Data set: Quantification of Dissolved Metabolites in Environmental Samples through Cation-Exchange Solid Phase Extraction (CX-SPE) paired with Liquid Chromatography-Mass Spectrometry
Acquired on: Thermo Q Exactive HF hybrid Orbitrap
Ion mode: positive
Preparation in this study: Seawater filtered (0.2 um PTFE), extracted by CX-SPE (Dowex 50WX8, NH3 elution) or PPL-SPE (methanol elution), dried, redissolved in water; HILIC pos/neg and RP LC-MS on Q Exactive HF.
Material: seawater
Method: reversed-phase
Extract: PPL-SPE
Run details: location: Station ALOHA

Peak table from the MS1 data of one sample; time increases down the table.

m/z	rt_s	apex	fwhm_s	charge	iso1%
263.887	39	4.2e5	1	-	-
137.998	39	3.7e5	1	-	-
406.765	39	5.2e5	2	-	-
306.911	39	5.0e5	1	-	-
394.818	39	4.9e5	2	-	-
281.898	39	4.8e5	2	-	-
169.964	39	4.4e5	2	-	-
312.860	39	4.3e5	1	-	-
396.815	39	4.3e5	2	-	-
279.901	39	4.2e5	1	-	-
504.622	39	5.6e5	1	-	-
202.959	39	5.5e5	2	-	-
315.811	39	5.4e5	1	-	-
332.743	39	5.2e5	2	-	-
400.731	39	5.2e5	2	-	-
386.708	39	5.2e5	1	-	-
289.833	39	5.2e5	2	-	-
227.923	39	4.8e5	2	-	-
456.692	39	4.8e5	2	-	-
388.705	39	4.7e5	2	-	-
327.795	39	4.6e5	1	-	-
394.739	39	4.6e5	1	-	-
216.940	39	4.5e5	2	-	-
408.763	39	4.5e5	2	-	-
404.683	39	4.4e5	2	-	-
202.874	39	4.3e5	2	-	-
385.753	39	4.0e5	1	-	-
487.690	39	3.8e5	2	-	-
336.781	39	3.7e5	2	-	-
574.606	39	3.6e5	1	-	-
235.869	39	3.5e5	2	-	-
285.882	39	3.4e5	2	-	-
328.820	39	3.2e5	2	-	-
161.933	39	3.1e5	1	-	-
446.663	40	5.4e5	1	-	-
562.580	40	5.4e5	1	-	-
502.624	40	4.9e5	1	-	-
516.648	40	4.6e5	2	-	-
306.808	40	4.5e5	2	-	-
316.794	40	4.3e5	3	-	-
